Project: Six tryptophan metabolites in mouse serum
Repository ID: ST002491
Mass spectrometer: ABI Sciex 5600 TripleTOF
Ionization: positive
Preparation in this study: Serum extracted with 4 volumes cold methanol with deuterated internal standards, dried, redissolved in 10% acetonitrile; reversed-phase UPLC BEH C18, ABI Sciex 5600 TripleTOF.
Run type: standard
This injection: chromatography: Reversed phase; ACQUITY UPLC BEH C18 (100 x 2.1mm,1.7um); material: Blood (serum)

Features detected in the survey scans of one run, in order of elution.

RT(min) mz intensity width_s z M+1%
8.16 151.1105 8.5e1 52 - -
8.16 277.1073 6.2e1 16 - -
8.16 167.1055 4.0e1 18 - -
8.16 157.9662 2.8e1 26 - -
8.20 276.1186 6.9e1 41 - -
8.20 223.0977 4.5e1 10 - -
8.20 390.1452 4.5e1 13 - -
8.20 109.1006 4.2e1 28 - -
8.25 233.0784 3.2e2 10 - -
8.25 252.1573 4.7e1 21 - -
8.25 144.0643 4.4e1 18 - -
8.29 295.1520 1.4e2 34 - -
8.29 393.2094 9.0e1 13 - -
8.29 74.0601 4.8e1 36 - -
8.29 280.0989 4.1e1 16 - -
8.33 202.2163 9.4e2 10 - -
8.33 261.1304 2.1e2 16 - -
8.33 245.0791 1.6e2 34 - -
8.33 62.8662 9.2e1 36 - -
8.33 177.0540 8.7e1 57 - -
8.33 286.9189 8.0e1 21 - -
8.33 221.1523 7.9e1 34 - -
8.33 123.0958 6.9e1 21 - -
8.33 73.9440 3.8e1 21 - -
8.38 301.1409 2.3e2 18 - -
8.38 336.1280 1.5e2 65 - -
8.38 275.8897 1.5e2 28 - -
8.38 215.0892 1.1e2 67 - -
8.38 191.9331 1.0e2 60 - -
8.38 301.0771 1.0e2 34 - -
8.38 333.1435 9.5e1 10 - -
8.38 183.1014 9.4e1 16 - -
8.38 273.1665 9.2e1 26 - -
8.38 351.1807 9.1e1 26 - -
8.38 125.0950 8.6e1 26 - -
8.38 237.1470 7.5e1 31 - -
8.38 110.0076 6.9e1 21 - -
8.42 309.2032 3.0e2 39 - -
8.42 56.1556 1.5e2 13 - -
8.42 371.3148 1.4e2 16 - -
